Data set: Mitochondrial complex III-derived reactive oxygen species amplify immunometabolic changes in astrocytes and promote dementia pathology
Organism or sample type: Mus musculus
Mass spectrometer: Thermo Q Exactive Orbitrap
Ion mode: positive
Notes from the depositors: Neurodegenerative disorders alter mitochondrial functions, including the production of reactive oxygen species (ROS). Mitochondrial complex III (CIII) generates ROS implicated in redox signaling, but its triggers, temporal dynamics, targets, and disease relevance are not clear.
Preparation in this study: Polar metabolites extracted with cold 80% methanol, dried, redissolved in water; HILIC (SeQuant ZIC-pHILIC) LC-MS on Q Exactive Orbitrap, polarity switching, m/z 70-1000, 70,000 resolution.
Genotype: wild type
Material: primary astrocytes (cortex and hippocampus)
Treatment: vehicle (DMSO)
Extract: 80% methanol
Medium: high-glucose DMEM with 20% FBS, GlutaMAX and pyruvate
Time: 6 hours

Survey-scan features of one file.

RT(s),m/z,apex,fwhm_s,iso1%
463,376.117,1.9e5,10,25
463,159.091,1.5e5,15,-
463,266.074,1.2e5,9,-
463,525.167,8.5e4,9,44
463,132.080,7.1e4,18,-
463,436.138,6.7e4,13,-
463,244.079,5.9e4,14,-
463,246.094,5.6e4,11,-
463,497.076,5.6e4,14,41
463,359.024,5.5e4,19,-
463,206.094,5.3e4,18,-
465,316.136,3.8e5,14,17
465,273.075,2.6e5,14,16
465,321.078,2.3e5,10,20
465,295.056,1.7e5,13,17
465,398.098,1.6e5,13,37
465,254.080,8.2e4,16,-
465,470.129,6.5e4,8,-
465,357.044,5.9e4,15,-
465,224.112,5.4e4,18,-
465,250.050,5.2e4,10,-
465,381.099,4.6e4,11,-
465,205.105,4.4e4,18,-
465,552.116,3.8e4,14,-
466,343.060,2.1e5,9,21
466,151.058,1.9e5,11,-
466,336.033,1.5e5,16,22
466,396.041,1.2e5,16,41
466,194.022,1.2e5,14,-
466,270.147,8.9e4,16,-
466,376.144,7.4e4,19,-
466,354.031,6.4e4,13,40
466,312.070,6.3e4,16,-
466,425.062,6.0e4,11,-
466,355.065,5.4e4,15,-
466,312.021,4.8e4,33,-
466,213.054,4.2e4,16,-
467,102.055,2.2e5,31,-
467,313.054,8.7e4,15,-
467,174.112,4.0e4,19,-
467,270.004,4.0e4,18,-
468,478.044,4.6e4,16,-
470,210.100,4.9e5,49,8
470,112.087,3.8e5,5,-
470,218.138,2.9e5,5,-
470,111.091,2.5e5,5,-
470,97.076,2.4e5,5,-
470,140.082,2.4e5,5,-
470,138.066,2.3e5,5,-
470,200.996,2.2e5,8,-
470,104.992,2.2e5,41,-
470,220.118,2.2e5,5,-
470,154.097,2.0e5,4,-
470,137.082,1.9e5,5,-
470,122.071,1.9e5,5,-
470,125.082,1.7e5,6,-
470,115.086,1.6e5,5,-
470,126.066,1.6e5,5,-
470,178.108,1.6e5,5,-
470,151.097,1.6e5,5,-
470,196.003,1.6e5,6,-
470,127.086,1.5e5,5,-
470,145.097,1.5e5,8,-
470,170.081,1.4e5,5,-
470,102.066,1.4e5,5,-
470,277.100,1.4e5,5,-
470,158.117,1.3e5,5,-
470,182.077,1.2e5,51,-
470,129.102,1.2e5,11,-
470,139.098,1.1e5,4,-
470,152.081,1.1e5,5,-
470,207.123,1.1e5,5,-
470,202.108,9.5e4,8,-
470,131.081,9.4e4,5,-
470,85.076,8.8e4,5,-
470,113.071,8.7e4,9,-
470,142.097,8.3e4,5,-
470,195.121,8.3e4,20,-
470,248.169,7.9e4,72,-
470,156.076,7.5e4,6,-
470,197.103,6.7e4,6,-
470,139.086,6.5e4,16,-
470,234.134,6.4e4,5,-
470,196.119,6.3e4,5,-
470,146.019,6.0e4,41,-
470,125.107,5.9e4,10,-
470,155.081,5.8e4,16,-
470,202.191,5.6e4,66,-
470,240.027,5.6e4,13,-
470,157.097,5.5e4,9,-
470,117.102,5.5e4,11,-
470,143.118,4.7e4,15,-
470,195.087,4.4e4,13,-
470,110.071,4.2e4,26,-
470,203.102,4.0e4,13,-
470,169.097,3.8e4,15,-
470,231.123,3.8e4,57,-
470,141.102,3.8e4,35,-
472,165.045,1.2e5,9,-
473,201.052,4.6e4,10,-
475,282.119,8.7e4,19,-
475,118.122,3.8e4,40,-
476,372.186,9.2e4,14,-
477,194.117,3.0e5,111,-
477,314.056,5.6e4,23,-
478,253.051,2.1e5,16,25
478,305.162,8.6e4,12,-
478,509.044,5.2e4,15,-
480,341.031,9.9e4,16,34
480,337.072,8.5e4,21,37
480,135.003,8.1e4,14,-
480,297.041,7.3e4,19,-
480,367.033,7.3e4,11,-
480,324.038,7.0e4,12,26
480,316.036,6.9e4,17,33
480,369.012,4.9e4,12,-
480,339.020,3.8e4,17,-
481,277.014,2.4e5,16,16
481,295.062,2.2e5,16,33
481,195.011,1.6e5,17,-
481,438.057,1.4e5,17,46
481,165.044,1.2e5,24,-
481,468.068,9.3e4,12,47
481,307.024,8.1e4,11,-
481,419.025,7.0e4,19,38
481,449.036,6.4e4,12,39
481,206.087,5.6e4,32,-
481,389.015,5.1e4,29,34
481,412.018,4.5e4,14,-
481,166.072,4.3e4,17,-
481,358.046,4.0e4,16,-
482,339.052,1.3e5,16,29
482,366.049,1.1e5,11,29
482,235.003,4.7e4,15,-
482,294.028,4.5e4,21,-
482,227.087,4.5e4,29,-
482,410.038,4.3e4,12,44
482,359.017,4.2e4,14,-
483,148.097,4.5e5,16,7
483,130.086,4.0e5,29,7
483,336.039,6.5e4,15,30
485,378.049,1.2e5,20,29
485,337.022,1.0e5,20,26
485,157.060,5.3e4,17,-
486,206.069,4.3e4,11,-
486,228.097,4.2e4,15,-
487,479.033,4.1e4,20,-
488,158.081,5.8e4,21,-
488,206.067,5.3e4,31,-
488,394.080,4.0e4,6,-
490,114.066,4.4e5,5,-
490,255.118,4.0e5,5,-
490,181.028,3.8e5,89,-
490,196.003,2.4e5,5,-
490,142.035,2.1e5,140,-
490,140.068,1.9e5,5,-
490,218.138,1.6e5,6,-
490,126.021,1.5e5,156,-
490,220.118,9.4e4,6,-
490,184.056,7.9e4,5,-
490,140.001,4.7e4,49,-
490,130.122,4.5e4,10,-
490,153.050,4.3e4,84,-
490,203.183,4.1e4,87,-
491,364.069,1.6e5,29,32
491,446.072,4.6e4,11,-
492,304.061,2.2e5,21,18
492,368.078,7.3e4,21,34
492,503.130,4.0e4,16,-
493,118.081,2.7e5,17,-
493,265.082,1.4e5,16,-
493,118.081,9.9e4,35,-
493,187.107,5.2e4,20,-
493,323.093,5.1e4,20,-
493,224.056,4.2e4,19,-
495,222.059,2.8e5,17,-
495,280.099,1.2e5,22,28
495,343.083,7.3e4,20,-
495,420.143,6.8e4,15,34
495,364.119,6.2e4,19,-
495,116.064,5.4e4,15,-
495,385.093,4.7e4,24,-
495,136.042,3.8e4,12,-
495,279.058,3.8e4,17,-
496,200.076,2.3e5,16,-
496,322.109,2.0e5,20,33
496,375.145,1.2e5,12,29
496,421.127,1.2e5,15,36
496,244.078,1.1e5,19,-
496,190.107,1.1e5,48,-
496,418.176,9.2e4,9,-
496,347.171,8.4e4,6,37
496,474.214,8.3e4,10,50
496,118.093,8.1e4,12,-
496,341.104,8.0e4,15,-
496,397.182,7.0e4,7,-
496,423.106,6.3e4,17,-
496,117.067,6.2e4,10,-
496,396.683,6.0e4,7,-
496,218.087,5.7e4,16,-
496,538.193,5.6e4,12,-
496,401.124,4.7e4,14,-
496,282.079,4.3e4,21,-
496,560.187,4.1e4,9,-
496,345.062,3.9e4,14,-
497,298.160,3.8e5,10,16
497,374.213,3.6e5,9,31
497,156.102,3.0e5,12,-
497,320.142,2.2e5,12,24
497,396.194,1.7e5,9,22
497,234.076,1.7e5,16,-
497,361.119,1.5e5,14,-
497,162.050,1.2e5,15,-
497,264.086,1.2e5,19,-
497,339.137,1.2e5,12,25
497,263.135,1.1e5,15,-
497,366.099,1.0e5,19,-
497,478.185,9.8e4,11,43
497,399.145,9.8e4,12,42
497,250.050,8.4e4,14,-
497,117.113,7.9e4,25,-
497,96.081,7.7e4,14,-
497,456.203,6.8e4,10,49
497,535.243,5.9e4,7,-
497,396.182,5.9e4,9,-
497,367.100,4.6e4,16,-
497,522.162,4.5e4,15,-
497,379.116,4.4e4,12,-
497,432.203,4.4e4,7,-
497,322.059,4.3e4,30,-
497,309.646,4.1e4,5,-
497,95.044,4.0e4,46,-
497,630.340,4.0e4,5,-
498,372.197,2.5e5,10,25
498,198.087,2.5e5,15,-
498,165.058,1.7e5,117,-
498,260.097,1.4e5,16,-
498,222.108,1.1e5,14,-
498,245.149,8.4e4,16,-
498,309.145,6.1e4,10,-
498,346.163,5.7e4,6,-
498,416.160,5.3e4,10,-
498,476.169,5.2e4,9,-
498,180.109,4.2e4,24,-
498,136.021,3.7e4,81,-
500,116.075,2.2e5,14,-
500,394.179,1.4e5,10,-
500,296.145,1.3e5,12,-
500,116.065,1.2e5,9,-
500,270.147,6.9e4,22,-
500,192.074,5.8e4,19,-
500,160.034,5.6e4,12,-
500,628.324,5.2e4,5,-
500,533.227,4.8e4,9,-
500,472.197,4.3e4,11,-
501,70.065,2.3e5,14,-
501,315.139,2.0e5,11,18
501,219.097,1.3e5,15,-
501,160.097,1.1e5,16,-
501,392.163,4.7e4,9,-
501,327.158,3.9e4,10,-
501,241.079,3.8e4,12,-
501,225.116,3.8e4,5,-
502,246.094,2.3e5,12,-
502,370.181,9.1e4,9,-
502,337.121,8.2e4,14,-
502,318.127,5.6e4,12,-
503,241.154,1.5e5,21,-
503,198.061,1.3e5,14,-
503,168.076,4.2e4,31,-
503,152.070,3.9e4,56,-
503,313.123,3.8e4,9,-
503,216.071,3.8e4,17,-
503,204.053,3.7e4,24,-
505,203.139,3.8e5,14,10
505,224.112,2.2e5,15,-
505,157.097,1.5e5,15,-
505,220.043,7.6e4,12,-
505,116.076,7.2e4,16,-
505,359.103,4.4e4,16,-
506,82.997,7.8e4,104,-
506,206.066,5.2e4,7,-
506,258.082,4.9e4,11,-
507,261.069,1.8e5,14,-
507,328.159,8.8e4,11,-
507,465.105,8.1e4,27,49
507,242.061,5.5e4,12,-
507,252.082,5.4e4,26,-
507,366.067,4.5e4,22,-
507,175.057,4.5e4,7,-
507,463.089,3.8e4,11,-
507,231.170,3.7e4,11,-
508,202.056,1.8e5,114,-
508,286.032,9.9e4,26,-
508,362.053,5.9e4,13,-
508,302.045,5.7e4,14,-
510,224.087,2.5e5,236,-
510,158.092,2.0e5,14,-
510,253.066,1.1e5,15,-
511,141.066,3.0e5,18,-
511,235.066,1.9e5,14,-
511,294.093,8.8e4,14,-
511,257.047,7.6e4,14,-
511,168.025,5.7e4,19,-
511,141.051,4.8e4,82,-
512,209.051,2.1e5,20,-
512,185.059,1.7e5,227,-
512,266.052,8.5e4,36,-
513,309.041,1.5e5,31,-
513,262.128,8.1e4,30,-
513,118.082,6.1e4,16,-
513,165.000,3.8e4,30,-
515,229.154,4.5e5,15,13
515,267.049,1.1e5,27,-
515,208.024,1.1e5,34,-
515,324.026,6.5e4,20,-
515,107.967,4.5e4,26,-
515,323.041,3.9e4,20,-
516,265.051,3.5e5,52,-
516,312.999,8.1e4,26,-
516,269.010,6.9e4,21,-
516,288.029,6.6e4,29,-
516,433.009,6.2e4,18,-
516,227.075,5.6e4,51,-
516,449.023,3.8e4,16,-
517,306.028,2.4e5,21,28
517,311.020,1.6e5,27,28
517,225.020,1.5e5,29,27
517,199.041,1.2e5,21,-
517,389.014,1.1e5,18,-
517,181.031,8.1e4,21,-
517,308.007,7.4e4,16,-
517,143.081,5.5e4,29,-
517,275.048,4.9e4,16,-
517,310.042,4.9e4,52,-
517,389.997,4.4e4,15,-
517,311.038,4.3e4,23,-
517,269.028,3.8e4,18,-
518,312.110,4.1e5,16,14
518,348.038,2.1e5,23,37
518,432.008,1.2e5,19,-
518,334.092,8.8e4,18,-
518,182.031,5.9e4,31,-
518,434.005,5.5e4,21,39
518,394.101,4.4e4,13,-
520,350.017,1.4e5,18,33
520,267.030,1.2e5,25,-
520,330.973,7.3e4,18,-
520,281.031,7.2e4,18,-
520,347.004,6.2e4,16,-
520,262.977,5.4e4,20,-
520,183.028,5.3e4,27,-
520,282.015,4.4e4,23,-
520,451.002,4.3e4,14,-
521,247.003,4.6e5,20,15
521,329.006,1.3e5,17,17
521,207.028,9.1e4,36,-
521,264.017,8.5e4,21,-
521,308.025,6.8e4,20,-
521,181.014,6.5e4,30,-
521,206.087,4.8e4,11,-
521,227.087,4.8e4,30,-
521,220.118,4.7e4,12,-
521,147.117,4.1e4,20,-
521,268.032,4.0e4,47,-
522,128.953,9.3e4,17,-
522,196.096,5.0e4,11,-
523,369.212,2.2e5,15,15
525,189.123,1.7e5,14,13
525,146.081,1.6e5,14,-
525,162.103,8.9e4,7,-
526,146.092,5.3e4,11,-
526,185.103,4.6e4,10,-
526,367.033,3.8e4,11,-
527,211.068,2.4e5,11,-
527,367.045,6.4e4,12,-
527,393.296,4.7e4,10,-
527,449.036,4.0e4,10,-
527,185.164,3.9e4,30,-
527,247.053,3.8e4,29,-
528,189.087,4.8e5,12,9
528,182.048,3.4e5,17,-
528,357.212,5.8e4,12,-
528,158.096,5.3e4,117,-
528,260.196,5.3e4,10,-
528,171.076,4.8e4,11,-
530,327.079,2.5e5,26,-
530,134.081,2.0e5,12,-
530,427.054,1.5e5,29,-
530,390.036,1.2e5,26,27
530,130.050,1.2e5,16,-
530,163.109,1.2e5,11,-
530,172.060,8.1e4,12,-
530,184.094,7.5e4,11,-
530,277.051,4.2e4,27,-
530,184.065,4.2e4,34,-
530,195.011,4.1e4,13,-
531,285.042,4.3e5,28,-
531,105.104,3.3e5,10,-
531,165.045,1.7e5,35,-
